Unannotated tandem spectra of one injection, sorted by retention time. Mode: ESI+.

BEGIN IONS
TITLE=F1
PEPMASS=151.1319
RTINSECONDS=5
76.904 46
120.081 153
121.085 54
122.097 35
132.084 46
134.096 482
135.104 999
136.109 184
139.063 35
151.131 192
END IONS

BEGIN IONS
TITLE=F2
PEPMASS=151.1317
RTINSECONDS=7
107.072 42
120.080 116
121.088 41
124.071 31
132.005 45
134.096 309
135.104 999
136.107 148
151.132 310
END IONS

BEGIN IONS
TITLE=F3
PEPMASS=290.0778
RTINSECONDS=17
126.955 207
156.036 431
158.995 330
170.033 207
182.958 315
183.002 395
191.040 647
200.043 999
209.051 268
220.020 210
END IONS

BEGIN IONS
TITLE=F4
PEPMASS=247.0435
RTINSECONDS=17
98.976 196
156.036 275
158.995 167
161.028 163
191.036 350
200.043 418
201.003 172
213.033 172
229.031 223
247.041 999
END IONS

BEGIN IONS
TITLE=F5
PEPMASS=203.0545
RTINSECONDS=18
115.084 93
126.027 125
144.971 97
145.947 115
146.980 97
149.018 99
156.037 97
177.978 99
191.021 141
203.052 999
END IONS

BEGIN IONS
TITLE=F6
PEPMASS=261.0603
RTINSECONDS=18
147.031 78
156.035 47
161.022 49
198.025 46
200.045 169
202.052 70
224.052 52
229.031 228
230.038 52
261.058 999
END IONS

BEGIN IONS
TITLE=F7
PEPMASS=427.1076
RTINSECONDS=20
157.996 160
166.986 106
203.049 196
223.157 123
232.150 125
234.076 138
247.040 999
270.003 113
354.195 110
399.098 111
END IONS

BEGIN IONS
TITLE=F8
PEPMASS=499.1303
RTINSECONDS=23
127.003 55
229.032 118
229.945 58
232.994 65
233.979 58
249.992 65
261.057 999
262.060 286
306.953 56
312.980 55
END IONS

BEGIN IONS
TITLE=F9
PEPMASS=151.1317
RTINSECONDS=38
106.066 56
108.899 46
121.079 46
128.020 48
132.001 48
134.095 358
135.103 999
136.107 99
137.110 52
151.130 382
END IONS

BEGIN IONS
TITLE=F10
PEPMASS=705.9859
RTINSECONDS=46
337.043 133
434.226 142
488.962 124
584.036 120
622.032 135
641.014 126
644.007 999
645.009 216
666.440 129
705.980 417
END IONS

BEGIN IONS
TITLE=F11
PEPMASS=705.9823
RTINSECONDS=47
303.872 171
430.898 146
456.913 159
491.152 156
589.933 159
614.360 176
622.024 148
626.206 186
644.008 999
645.005 378
END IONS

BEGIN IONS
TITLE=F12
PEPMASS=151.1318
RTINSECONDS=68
84.989 83
89.938 100
110.011 92
120.079 282
134.095 419
135.104 999
136.107 372
145.947 95
148.985 93
151.130 369
END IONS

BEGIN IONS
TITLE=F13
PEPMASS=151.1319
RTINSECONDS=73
91.051 96
110.009 102
119.018 102
120.079 200
132.004 196
133.092 123
134.095 510
134.902 123
135.103 999
151.131 279
END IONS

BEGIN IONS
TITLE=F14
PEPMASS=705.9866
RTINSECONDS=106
181.133 112
325.665 122
353.955 114
371.910 106
611.473 110
644.007 999
645.015 300
646.007 118
689.992 116
705.977 184
END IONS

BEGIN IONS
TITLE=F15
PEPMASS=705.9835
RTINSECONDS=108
119.081 142
403.060 116
439.108 103
476.045 97
499.988 126
598.345 99
636.879 107
644.011 999
646.020 93
705.988 97
END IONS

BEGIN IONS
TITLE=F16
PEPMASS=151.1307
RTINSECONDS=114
105.999 87
107.077 77
109.009 62
120.081 76
132.003 69
134.094 536
134.935 64
135.103 999
136.104 209
151.131 144
END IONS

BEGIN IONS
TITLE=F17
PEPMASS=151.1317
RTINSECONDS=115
112.026 103
120.079 132
122.020 78
128.018 103
132.000 175
134.097 352
134.944 87
135.104 999
136.106 171
151.131 278
END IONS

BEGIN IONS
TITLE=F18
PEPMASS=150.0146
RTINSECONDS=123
64.907 106
106.005 121
107.067 97
110.009 186
120.079 158
132.001 337
134.049 153
134.094 410
135.103 999
136.106 181
END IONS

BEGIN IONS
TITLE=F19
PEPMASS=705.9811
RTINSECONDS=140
103.004 114
282.211 127
496.982 118
499.497 118
573.956 118
602.009 129
622.024 164
644.011 999
645.008 395
705.978 286
END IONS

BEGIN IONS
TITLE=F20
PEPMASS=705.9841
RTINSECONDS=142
328.036 131
356.998 129
401.073 155
409.998 126
436.984 129
440.975 142
535.102 148
644.008 999
645.018 231
705.986 288
END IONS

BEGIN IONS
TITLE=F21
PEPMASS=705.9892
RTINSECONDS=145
309.966 129
334.946 146
490.940 170
569.098 139
582.028 129
602.052 189
617.991 170
644.006 999
645.017 268
705.980 241
END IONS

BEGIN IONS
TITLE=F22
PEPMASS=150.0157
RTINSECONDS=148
104.018 125
120.080 143
127.014 139
128.028 119
132.004 337
133.009 114
134.097 205
135.104 999
136.105 103
148.112 105
END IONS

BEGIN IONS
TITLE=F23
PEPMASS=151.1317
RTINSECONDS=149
97.012 103
120.081 326
121.085 112
122.020 110
132.004 284
134.096 607
134.949 107
135.103 999
136.110 138
151.131 475
END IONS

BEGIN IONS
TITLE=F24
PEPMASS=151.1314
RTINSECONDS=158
110.009 77
112.951 76
119.077 93
120.080 231
123.069 96
131.998 95
134.096 343
135.103 999
136.107 184
151.130 224
END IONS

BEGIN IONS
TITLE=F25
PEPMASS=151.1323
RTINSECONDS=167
106.074 83
118.067 71
120.083 125
128.023 73
132.004 262
134.097 379
135.103 999
136.106 98
137.112 65
151.130 189
END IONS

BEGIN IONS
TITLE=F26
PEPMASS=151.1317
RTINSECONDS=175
110.011 82
119.070 52
120.079 70
120.095 57
132.003 75
134.097 328
135.103 999
136.106 69
137.110 64
151.129 227
END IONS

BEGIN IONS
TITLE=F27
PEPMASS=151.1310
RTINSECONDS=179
93.070 84
106.025 92
110.011 76
120.081 144
134.097 381
134.944 84
135.104 999
136.106 202
149.118 82
151.131 426
END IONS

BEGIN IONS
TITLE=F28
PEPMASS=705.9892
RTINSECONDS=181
416.873 121
433.053 110
499.586 91
506.961 90
520.003 93
574.452 102
599.071 102
618.100 93
644.014 999
645.014 170
END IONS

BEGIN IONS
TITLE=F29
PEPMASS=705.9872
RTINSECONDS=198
218.982 156
361.892 169
376.345 166
459.436 176
516.931 139
539.998 161
602.012 166
644.010 999
645.007 198
657.965 137
END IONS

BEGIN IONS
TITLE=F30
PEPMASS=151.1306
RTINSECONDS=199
88.012 77
95.073 64
108.084 74
120.081 164
128.017 70
132.005 116
134.096 460
135.103 999
136.108 251
151.132 350
END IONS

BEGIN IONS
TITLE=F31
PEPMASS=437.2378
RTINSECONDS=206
174.083 93
211.047 90
241.964 89
287.208 103
327.229 89
334.917 107
348.926 100
356.194 98
426.078 97
437.237 999
END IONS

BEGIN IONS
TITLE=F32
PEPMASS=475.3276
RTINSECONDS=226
262.934 65
272.997 67
284.130 67
295.966 67
312.016 64
363.010 77
384.953 85
390.962 73
444.702 73
475.325 999
END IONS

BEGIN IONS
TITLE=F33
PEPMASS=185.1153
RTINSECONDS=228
97.971 154
101.948 232
114.960 156
116.970 163
132.993 147
142.971 156
143.997 154
160.049 144
165.139 149
185.114 999
END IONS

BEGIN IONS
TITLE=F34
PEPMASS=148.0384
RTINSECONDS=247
95.070 122
106.066 71
110.973 118
112.951 99
120.079 264
132.006 150
133.009 94
134.014 109
134.096 624
135.103 999
END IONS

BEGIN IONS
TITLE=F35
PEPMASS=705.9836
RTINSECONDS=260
301.096 129
407.010 124
495.604 142
552.398 144
644.013 999
644.994 333
646.026 178
649.001 142
662.875 135
705.986 182
END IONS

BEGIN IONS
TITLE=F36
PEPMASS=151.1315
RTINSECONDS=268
120.082 126
121.085 73
128.985 89
130.067 57
132.007 80
134.097 415
134.122 65
135.104 999
136.106 215
151.131 285
END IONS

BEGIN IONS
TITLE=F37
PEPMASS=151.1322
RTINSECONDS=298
103.059 42
119.035 35
120.079 113
122.100 38
132.005 46
134.096 379
135.104 999
136.109 86
148.117 39
151.129 187
END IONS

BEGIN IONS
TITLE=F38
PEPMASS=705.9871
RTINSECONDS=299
134.995 109
184.072 132
206.024 124
465.161 132
471.242 109
476.045 115
527.894 113
544.827 115
644.011 999
645.019 396
END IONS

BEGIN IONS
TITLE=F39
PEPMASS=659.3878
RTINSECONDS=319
229.957 922
239.054 819
337.164 756
470.918 999
480.044 768
549.982 679
568.017 679
586.989 845
650.015 704
650.634 819
END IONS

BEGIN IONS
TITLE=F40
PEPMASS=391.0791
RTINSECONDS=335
165.976 177
229.942 145
240.055 203
248.071 281
249.073 310
256.083 139
262.996 133
283.028 129
361.927 154
391.076 999
END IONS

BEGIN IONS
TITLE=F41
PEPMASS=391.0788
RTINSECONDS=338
149.029 157
165.980 154
242.062 179
249.074 377
255.074 180
269.072 182
282.968 138
362.071 190
369.018 199
391.077 999
END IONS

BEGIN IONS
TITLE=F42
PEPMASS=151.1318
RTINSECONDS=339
106.065 65
118.063 34
120.080 69
132.005 43
132.077 35
133.085 36
134.095 230
135.104 999
136.107 174
151.130 247
END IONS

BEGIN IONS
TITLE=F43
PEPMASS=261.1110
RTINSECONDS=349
131.000 89
158.064 129
160.967 86
160.997 78
174.985 86
191.989 100
204.934 75
219.979 75
243.176 75
261.110 999
END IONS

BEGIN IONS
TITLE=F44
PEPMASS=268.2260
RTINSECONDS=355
109.101 88
145.018 98
156.091 95
172.988 89
201.044 102
229.215 88
230.984 113
237.003 111
266.227 108
268.226 999
END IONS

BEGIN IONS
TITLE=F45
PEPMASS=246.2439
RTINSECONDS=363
138.125 113
147.116 89
163.148 333
180.175 216
198.186 97
208.171 322
209.171 119
226.180 999
227.184 513
246.241 234
END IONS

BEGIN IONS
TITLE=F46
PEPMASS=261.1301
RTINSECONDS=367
105.079 161
117.070 119
128.990 117
135.076 143
147.947 156
188.959 123
203.067 106
219.943 139
242.965 139
261.129 999
END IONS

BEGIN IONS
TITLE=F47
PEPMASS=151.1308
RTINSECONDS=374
91.056 45
119.018 47
119.074 69
120.080 159
130.974 46
132.004 58
134.096 352
135.103 999
136.106 59
151.131 239
END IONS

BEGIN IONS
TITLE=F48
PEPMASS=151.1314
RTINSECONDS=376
107.078 37
119.079 38
120.079 137
124.024 44
132.003 68
134.096 388
135.105 999
136.107 184
137.108 38
151.130 346
END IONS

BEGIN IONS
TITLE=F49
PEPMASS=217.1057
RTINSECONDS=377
113.960 71
118.925 95
145.102 88
165.000 103
165.101 99
173.139 97
174.991 79
176.951 88
195.129 80
217.104 999
END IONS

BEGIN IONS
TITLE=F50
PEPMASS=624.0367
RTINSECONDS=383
393.970 56
413.973 35
455.989 33
475.993 43
477.989 42
540.005 107
558.016 51
622.028 999
END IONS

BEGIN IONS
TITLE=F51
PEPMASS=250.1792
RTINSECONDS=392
105.069 92
135.079 92
137.024 79
148.985 110
193.024 129
203.930 100
213.132 95
216.920 87
238.120 93
250.179 999
END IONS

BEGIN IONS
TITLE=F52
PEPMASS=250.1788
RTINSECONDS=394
107.969 91
130.890 71
132.929 96
137.129 66
149.012 76
156.927 78
158.948 69
192.880 92
208.934 86
250.177 999
END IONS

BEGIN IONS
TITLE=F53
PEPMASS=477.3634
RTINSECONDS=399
218.006 86
250.176 999
251.182 111
303.980 95
315.952 95
322.055 109
347.133 85
374.941 85
396.479 92
463.485 86
END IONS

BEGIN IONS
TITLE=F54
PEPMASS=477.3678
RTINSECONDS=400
168.856 79
245.934 75
250.177 999
251.180 125
252.197 103
313.974 109
340.877 75
408.019 100
421.805 73
468.499 79
END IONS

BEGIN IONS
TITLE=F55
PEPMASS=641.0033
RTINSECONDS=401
196.075 562
224.119 537
253.092 999
254.081 714
262.992 546
288.925 504
331.133 529
342.164 571
440.395 630
639.455 562
END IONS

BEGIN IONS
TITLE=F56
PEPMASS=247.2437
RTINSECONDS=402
100.994 759
133.067 719
144.927 879
160.934 999
163.963 866
166.942 719
167.032 906
167.921 679
213.103 666
225.982 773
END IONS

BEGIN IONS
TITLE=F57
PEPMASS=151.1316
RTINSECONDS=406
106.069 51
107.071 87
108.078 55
110.976 93
120.079 248
132.004 49
134.096 451
135.104 999
136.107 278
151.130 410
END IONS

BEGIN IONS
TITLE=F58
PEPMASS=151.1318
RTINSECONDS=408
106.063 40
110.009 33
120.080 54
133.092 31
134.095 281
135.104 999
136.107 120
151.131 176
END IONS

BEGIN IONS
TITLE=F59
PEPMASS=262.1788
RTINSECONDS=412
101.949 231
152.069 154
177.010 142
179.962 127
181.015 162
189.967 151
190.992 125
193.102 142
210.981 136
262.177 999
END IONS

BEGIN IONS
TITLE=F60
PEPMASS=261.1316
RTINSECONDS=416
97.991 130
149.012 171
184.973 141
193.096 148
208.083 168
222.988 132
227.976 157
236.991 184
238.046 130
261.130 999
END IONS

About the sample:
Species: Streptococcus parasanguinis
Instrument: maXis
This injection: material: biofilm extract
Dataset: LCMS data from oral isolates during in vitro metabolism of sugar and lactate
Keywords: oral bacteria
